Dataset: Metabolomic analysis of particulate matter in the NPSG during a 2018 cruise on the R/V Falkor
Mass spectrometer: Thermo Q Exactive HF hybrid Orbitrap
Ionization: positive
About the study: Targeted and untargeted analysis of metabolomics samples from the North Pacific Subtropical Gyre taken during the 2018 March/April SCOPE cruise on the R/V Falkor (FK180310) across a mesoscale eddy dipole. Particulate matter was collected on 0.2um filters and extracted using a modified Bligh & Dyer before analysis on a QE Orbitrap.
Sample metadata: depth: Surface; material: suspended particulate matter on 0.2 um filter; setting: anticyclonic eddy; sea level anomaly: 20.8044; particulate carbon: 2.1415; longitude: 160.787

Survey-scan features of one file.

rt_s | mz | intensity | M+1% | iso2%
1272 | 706.841 | 3.4e5 | - | -
1272 | 359.922 | 3.3e5 | - | -
1272 | 708.312 | 2.9e5 | - | -
1273 | 854.795 | 3.8e5 | - | -
1274 | 398.885 | 6.0e5 | - | -
1274 | 130.134 | 3.8e5 | - | -
1275 | 106.972 | 9.3e5 | - | -
1275 | 812.804 | 3.5e5 | - | -
1275 | 602.348 | 3.3e5 | - | -
1276 | 252.928 | 7.2e6 | - | -
1276 | 698.794 | 2.7e6 | - | -
1276 | 420.867 | 2.5e6 | - | -
1276 | 696.820 | 1.7e6 | - | -
1276 | 605.792 | 6.3e5 | - | -
1276 | 740.783 | 4.7e5 | - | -
1276 | 686.831 | 3.3e5 | - | -
1277 | 234.918 | 1.0e8 | - | -
1277 | 340.882 | 4.3e7 | - | -
1277 | 446.846 | 1.7e7 | 6 | -
1277 | 552.810 | 8.0e6 | - | -
1277 | 610.865 | 7.6e6 | - | -
1277 | 592.829 | 4.8e6 | - | -
1277 | 884.794 | 3.8e6 | - | -
1277 | 658.775 | 3.2e6 | - | -
1277 | 804.758 | 1.5e6 | - | -
1277 | 527.887 | 1.2e6 | 51 | -
1277 | 826.739 | 1.0e6 | - | -
1277 | 623.829 | 9.7e5 | - | -
1277 | 833.784 | 9.3e5 | - | -
1277 | 742.756 | 9.0e5 | - | -
1277 | 728.322 | 7.3e5 | - | -
1277 | 561.829 | 6.7e5 | - | -
1277 | 813.774 | 6.4e5 | - | -
1277 | 779.833 | 5.7e5 | - | -
1277 | 739.814 | 5.1e5 | - | -
1277 | 675.840 | 4.6e5 | - | -
1277 | 664.349 | 4.0e5 | 64 | -
1277 | 815.747 | 4.0e5 | - | -
1277 | 886.764 | 3.6e5 | - | -
1277 | 797.807 | 3.1e5 | - | -
1278 | 508.847 | 5.8e6 | - | -
1278 | 381.878 | 1.0e6 | - | -
1278 | 875.775 | 6.3e5 | - | -
1278 | 885.295 | 4.9e5 | 111 | -
1278 | 612.869 | 3.8e5 | - | -
1278 | 488.842 | 3.4e5 | - | -
1278 | 689.774 | 3.0e5 | - | -
1278 | 758.821 | 3.5e6 | - | -
1278 | 442.901 | 2.8e6 | - | -
1278 | 663.847 | 2.3e6 | 11 | -
1278 | 717.833 | 1.1e6 | - | -
1278 | 854.295 | 5.8e5 | - | -
1278 | 408.869 | 4.9e5 | - | -
1279 | 129.957 | 4.8e6 | - | -
1279 | 705.839 | 2.4e6 | - | -
1279 | 643.838 | 2.2e6 | - | -
1279 | 759.322 | 9.0e5 | - | -
1279 | 487.843 | 5.2e5 | - | -
1279 | 583.810 | 5.1e5 | - | -
1279 | 488.869 | 4.6e5 | - | -
1279 | 426.868 | 4.2e5 | - | -
1279 | 615.814 | 3.0e5 | - | -
1279 | 865.785 | 3.0e5 | - | -
1280 | 842.803 | 3.1e6 | 20 | -
1280 | 873.803 | 1.2e6 | - | -
1280 | 675.340 | 7.4e5 | - | -
1280 | 696.852 | 3.7e5 | - | -
1280 | 666.321 | 3.5e5 | - | -
1280 | 832.814 | 3.1e5 | - | -
1281 | 738.811 | 4.8e6 | - | -
1281 | 539.847 | 7.3e5 | - | -
1281 | 425.868 | 6.8e5 | - | -
1281 | 625.790 | 5.4e5 | - | -
1281 | 678.776 | 4.0e5 | - | -
1281 | 728.823 | 3.9e5 | - | -
1281 | 497.855 | 3.9e5 | - | -
1281 | 697.321 | 3.4e5 | - | -
1281 | 554.815 | 3.1e5 | - | -
1281 | 837.729 | 3.0e5 | - | -
1282 | 526.883 | 1.5e7 | - | -
1282 | 486.865 | 1.2e7 | - | -
1282 | 800.812 | 8.6e6 | - | -
1282 | 208.938 | 7.3e6 | - | -
1282 | 654.829 | 6.8e6 | 9 | -
1282 | 212.936 | 6.2e6 | - | -
1282 | 674.838 | 3.1e6 | - | -
1282 | 747.830 | 2.1e6 | - | -
1282 | 789.821 | 1.7e6 | - | -
1282 | 354.895 | 1.6e6 | - | -
1282 | 864.783 | 1.1e6 | - | -
1282 | 801.313 | 8.6e5 | - | -
1282 | 571.850 | 7.3e5 | - | -
1282 | 812.304 | 6.2e5 | - | -
1282 | 770.313 | 6.1e5 | 72 | -
1282 | 793.766 | 5.2e5 | - | -
1282 | 90.977 | 5.0e5 | - | -
1282 | 711.757 | 3.0e5 | - | -
1283 | 128.953 | 4.1e8 | - | -
1283 | 274.910 | 8.1e7 | - | -
1283 | 168.946 | 5.2e7 | 2 | 1
1283 | 318.900 | 2.7e7 | - | -
1283 | 380.874 | 2.5e7 | - | -
1283 | 296.918 | 1.9e7 | - | -
1283 | 402.882 | 1.7e7 | - | -
1283 | 380.900 | 1.6e7 | 5 | -
1283 | 548.865 | 1.2e7 | - | -
1283 | 632.847 | 1.2e7 | - | -
1283 | 716.830 | 1.1e7 | - | -
1283 | 694.848 | 7.5e6 | - | -
1283 | 778.830 | 5.0e6 | - | -
1283 | 358.918 | 4.7e6 | - | -
1283 | 676.811 | 4.2e6 | - | -
1283 | 105.043 | 3.3e6 | - | -
1283 | 811.803 | 2.3e6 | - | -
1283 | 862.812 | 2.2e6 | 14 | -
1283 | 621.856 | 1.7e6 | - | -
1283 | 590.856 | 1.5e6 | - | -
1283 | 60.045 | 1.4e6 | - | -
1283 | 764.739 | 1.3e6 | - | -
1283 | 749.802 | 1.1e6 | - | -
1283 | 82.027 | 1.1e6 | - | -
1283 | 844.775 | 9.0e5 | - | -
1283 | 717.331 | 8.3e5 | - | -
1283 | 634.820 | 7.5e5 | - | -
1283 | 611.869 | 6.7e5 | - | -
1283 | 748.331 | 6.1e5 | - | -
1283 | 656.801 | 6.0e5 | - | -
1283 | 519.837 | 5.4e5 | - | -
1283 | 706.340 | 5.0e5 | - | -
1283 | 823.295 | 5.0e5 | - | -
1283 | 157.083 | 4.8e5 | - | -
1283 | 718.834 | 4.4e5 | - | -
1283 | 622.358 | 4.2e5 | - | -
1283 | 739.312 | 4.1e5 | - | -
1284 | 341.885 | 1.7e6 | - | -
1284 | 831.812 | 1.5e6 | - | -
1284 | 791.793 | 1.0e6 | - | -
1284 | 645.810 | 6.1e5 | - | -
1284 | 550.838 | 5.8e5 | - | -
1284 | 790.322 | 5.6e5 | - | -
1284 | 594.802 | 4.4e5 | - | -
1284 | 448.850 | 4.4e5 | - | -
1285 | 62.982 | 5.5e7 | - | -
1285 | 64.016 | 3.1e7 | 3 | -
1285 | 342.898 | 4.5e5 | - | -
1285 | 874.305 | 3.7e5 | - | -
1286 | 601.847 | 1.7e6 | - | -
1286 | 855.765 | 3.7e5 | - | -
1286 | 94.546 | 3.4e5 | - | -
1286 | 727.820 | 2.9e6 | - | -
1286 | 808.798 | 6.1e5 | - | -
1286 | 499.828 | 4.4e5 | - | -
1286 | 835.756 | 3.9e5 | - | -
1286 | 865.285 | 3.4e5 | - | -
1286 | 655.331 | 3.0e5 | - | -
1286 | 145.980 | 3.0e5 | - | -
1287 | 822.793 | 3.4e6 | 15 | -
1287 | 769.812 | 2.9e6 | - | -
1287 | 685.829 | 2.6e6 | - | -
1287 | 853.794 | 2.0e6 | - | -
1287 | 782.775 | 1.7e6 | - | -
1287 | 780.801 | 1.5e6 | - | -
1287 | 276.914 | 1.4e6 | - | -
1287 | 104.009 | 9.0e5 | - | -
1287 | 105.988 | 8.2e5 | - | -
1287 | 382.879 | 6.6e5 | - | -
1287 | 729.793 | 6.4e5 | - | -
1287 | 625.800 | 4.6e5 | - | -
1287 | 509.850 | 3.8e5 | - | -
1287 | 127.970 | 3.6e5 | - | -
1287 | 713.825 | 3.1e5 | - | -
1287 | 834.285 | 3.1e5 | 53 | -
1288 | 614.811 | 3.4e6 | - | -
1288 | 760.793 | 1.8e6 | - | -
1288 | 665.820 | 1.2e6 | - | -
1288 | 559.856 | 9.5e5 | - | -
1288 | 297.921 | 8.2e5 | - | -
1288 | 487.868 | 7.9e5 | - | -
1288 | 320.904 | 6.7e5 | - | -
1288 | 603.819 | 6.5e5 | - | -
1288 | 211.952 | 5.7e5 | - | -
1288 | 553.814 | 5.4e5 | - | -
1288 | 667.794 | 5.3e5 | - | -
1288 | 759.823 | 5.1e5 | - | -
1288 | 866.759 | 3.8e5 | - | -
1288 | 401.898 | 3.5e5 | - | -
1289 | 612.837 | 1.3e6 | - | -
1289 | 718.802 | 7.9e5 | - | -
1289 | 686.331 | 6.4e5 | - | -
1289 | 466.841 | 5.4e5 | - | -
1289 | 644.339 | 5.2e5 | - | -
1289 | 697.822 | 3.1e5 | - | -
1290 | 251.944 | 1.2e6 | - | -
1290 | 528.855 | 6.8e5 | - | -
1290 | 517.865 | 4.9e5 | - | -
1290 | 94.546 | 3.8e5 | - | -
1293 | 73.077 | 7.1e5 | - | -
